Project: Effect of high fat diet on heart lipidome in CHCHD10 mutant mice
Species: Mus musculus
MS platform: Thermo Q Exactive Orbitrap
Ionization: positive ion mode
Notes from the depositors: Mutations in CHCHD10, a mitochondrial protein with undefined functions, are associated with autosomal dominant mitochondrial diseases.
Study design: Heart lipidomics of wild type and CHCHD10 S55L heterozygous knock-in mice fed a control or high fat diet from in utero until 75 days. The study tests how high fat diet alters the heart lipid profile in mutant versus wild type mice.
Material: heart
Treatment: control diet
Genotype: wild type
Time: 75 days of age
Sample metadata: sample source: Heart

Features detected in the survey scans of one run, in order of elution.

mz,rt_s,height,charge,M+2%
674.607,1346,5.3e5,-,-
969.750,1346,4.1e5,-,-
838.671,1346,3.5e5,1,-
1030.805,1347,4.0e6,1,39
662.643,1347,3.2e6,1,14
644.634,1347,2.5e6,1,-
841.680,1347,1.2e6,1,-
886.723,1347,1.1e6,1,-
768.646,1347,7.5e5,1,41
860.706,1347,7.0e5,1,-
619.566,1347,6.1e5,-,-
819.625,1347,5.6e5,1,-
649.608,1347,4.7e5,1,-
748.526,1347,3.7e5,-,-
921.752,1347,3.6e5,1,-
871.699,1347,3.4e5,-,-
665.513,1347,3.3e5,-,-
668.654,1349,4.3e6,1,10
624.628,1349,3.3e6,1,9
797.642,1349,2.4e6,-,-
1056.821,1349,2.3e6,1,-
726.639,1349,1.8e6,1,-
613.571,1349,1.7e6,-,-
710.616,1349,8.5e5,-,-
881.473,1349,6.8e5,1,-
706.632,1349,6.7e5,1,-
788.893,1349,6.3e5,1,-
698.663,1349,5.1e5,-,-
995.768,1349,4.3e5,1,-
835.602,1350,1.6e6,-,-
600.605,1350,1.2e6,1,-
658.611,1350,7.2e5,-,-
916.706,1350,5.9e5,-,-
742.634,1350,5.7e5,1,-
823.715,1350,5.2e5,-,-
914.780,1350,4.6e5,1,-
874.786,1350,4.0e5,-,-
840.728,1350,3.4e5,-,-
682.538,1350,3.3e5,-,-
697.518,1350,3.3e5,-,-
608.670,1351,4.2e6,1,12
723.732,1351,3.3e6,1,17
737.748,1351,3.2e6,1,15
673.518,1351,2.2e6,1,-
680.665,1351,2.0e6,1,-
694.681,1351,1.4e6,1,-
796.631,1351,8.4e5,-,-
898.497,1351,4.3e5,-,-
264.268,1351,4.0e5,-,-
310.310,1351,3.7e5,-,-
825.484,1351,3.5e5,-,-
664.943,1351,3.4e5,-,-
1058.814,1352,3.3e6,1,25
700.624,1352,1.7e6,1,-
572.525,1352,3.8e5,-,-
594.620,1352,3.8e5,-,-
676.623,1352,3.7e5,-,-
682.598,1353,4.1e6,1,33
547.472,1353,3.3e6,1,-
708.612,1353,3.2e6,1,-
656.581,1353,1.9e6,-,-
1075.840,1353,1.1e6,1,25
783.572,1353,5.5e5,-,-
684.632,1353,4.7e5,-,-
861.675,1353,3.2e5,-,-
798.639,1354,5.6e6,1,17
734.629,1354,1.3e6,1,-
832.708,1354,1.1e6,1,-
858.719,1354,8.2e5,1,-
720.687,1354,5.2e5,-,-
781.612,1354,5.2e5,-,-
1078.818,1354,5.0e5,1,-
782.615,1354,4.3e5,-,-
908.733,1354,4.1e5,1,-
1054.295,1356,8.2e5,1,86
932.789,1356,7.4e5,-,-
882.717,1356,5.8e5,1,-
619.520,1356,3.6e5,-,-
833.472,1357,2.3e6,1,-
621.629,1357,2.1e6,1,-
1169.739,1357,1.1e6,1,-
603.515,1357,7.1e5,-,-
1187.750,1357,5.2e5,1,-
1000.771,1357,3.3e5,-,-
851.482,1358,1.1e6,1,-
816.706,1358,1.0e6,1,-
928.771,1358,3.3e5,-,-
337.273,1359,3.1e6,1,-
781.458,1359,3.0e6,1,-
617.513,1359,2.4e6,1,-
808.702,1359,2.0e6,1,19
599.543,1359,1.6e6,1,-
659.594,1359,1.2e6,1,-
754.650,1359,1.0e6,1,-
782.685,1359,9.1e5,1,-
370.404,1359,5.6e5,1,-
395.352,1359,5.1e5,1,-
759.634,1359,5.0e5,-,-
634.541,1360,2.2e6,1,-
633.581,1360,2.1e6,1,-
850.498,1360,1.8e6,-,-
874.723,1360,1.4e6,1,-
1034.818,1360,1.2e6,1,-
676.658,1360,9.0e5,1,-
369.336,1360,8.2e5,-,-
900.742,1360,6.7e5,1,-
367.320,1360,5.6e5,1,-
651.589,1360,4.7e5,-,-
1180.910,1360,4.5e5,1,-
758.626,1360,4.4e5,-,-
613.557,1360,4.1e5,-,-
1051.840,1360,3.6e5,-,-
659.653,1360,3.3e5,-,-
642.603,1361,5.6e6,1,13
607.565,1361,4.7e6,1,-
341.305,1361,1.9e6,1,-
1044.797,1361,8.4e5,1,30
712.682,1361,7.3e5,-,-
720.650,1363,1.9e6,1,-
784.641,1363,9.9e5,1,-
620.707,1363,7.7e5,1,-
1014.787,1363,6.9e5,1,-
658.647,1363,4.5e5,-,-
702.637,1363,4.4e5,-,-
537.536,1363,4.1e5,-,-
686.614,1363,3.7e5,-,-
930.723,1363,3.4e5,1,-
609.581,1364,8.9e5,1,-
675.535,1364,7.6e5,1,-
565.556,1364,7.2e5,-,-
682.670,1364,6.7e5,1,-
583.567,1364,6.6e5,1,-
654.622,1364,5.9e5,1,-
639.648,1364,5.2e5,-,-
811.662,1364,3.8e5,-,-
822.753,1364,3.2e5,-,-
737.748,1365,2.3e6,1,14
751.764,1365,1.9e6,1,14
815.700,1365,1.6e6,-,-
694.680,1365,1.5e6,1,-
806.569,1365,1.3e6,-,-
708.697,1365,1.2e6,1,-
614.623,1365,8.7e5,1,-
591.570,1365,7.2e5,1,-
742.613,1365,6.3e5,1,-
1042.817,1365,5.0e5,1,-
944.737,1365,4.8e5,-,-
383.330,1365,3.7e5,-,-
713.682,1365,3.6e5,-,-
672.626,1365,3.5e5,-,-
651.532,1366,3.6e6,1,-
834.717,1366,1.8e6,-,-
587.504,1366,1.8e6,1,-
760.643,1366,1.7e6,1,-
608.633,1366,1.5e6,1,-
1058.836,1366,1.4e6,1,54
578.522,1366,1.1e6,-,-
661.611,1366,9.8e5,1,-
723.732,1366,8.7e5,-,-
884.733,1366,8.4e5,1,-
698.646,1366,8.4e5,1,-
338.341,1366,7.6e5,-,-
923.768,1366,6.7e5,-,-
917.799,1366,5.3e5,-,-
737.057,1366,5.0e5,-,-
881.758,1366,4.9e5,1,-
678.639,1366,4.6e5,1,-
933.793,1366,4.2e5,-,-
997.782,1366,4.1e5,1,-
855.744,1366,4.1e5,1,-
613.519,1366,3.6e5,-,-
677.546,1366,3.4e5,-,-
264.268,1366,3.4e5,-,-
764.521,1366,3.2e5,-,-
676.999,1366,3.1e5,-,-
994.329,1367,6.1e6,1,84
1032.820,1367,2.7e6,1,-
1129.315,1367,9.7e5,1,61
548.475,1367,8.9e5,-,-
1128.315,1367,8.0e5,-,-
635.595,1368,6.9e5,1,-
872.710,1370,2.2e6,1,-
599.464,1370,9.4e5,1,-
916.796,1370,8.0e5,-,-
1171.752,1370,5.8e5,1,-
704.690,1370,4.6e5,1,-
617.584,1370,3.9e5,1,-
819.530,1370,3.9e5,-,-
586.540,1370,3.9e5,-,-
1020.798,1370,3.7e5,-,-
835.719,1371,1.3e6,-,-
1058.816,1371,1.1e6,-,-
835.486,1371,1.0e6,1,-
786.660,1371,9.5e5,-,-
876.801,1371,8.7e5,1,-
850.783,1371,8.2e5,1,-
874.786,1371,5.0e5,1,-
619.528,1371,4.5e5,1,-
878.813,1371,4.5e5,1,-
903.818,1371,4.4e5,-,-
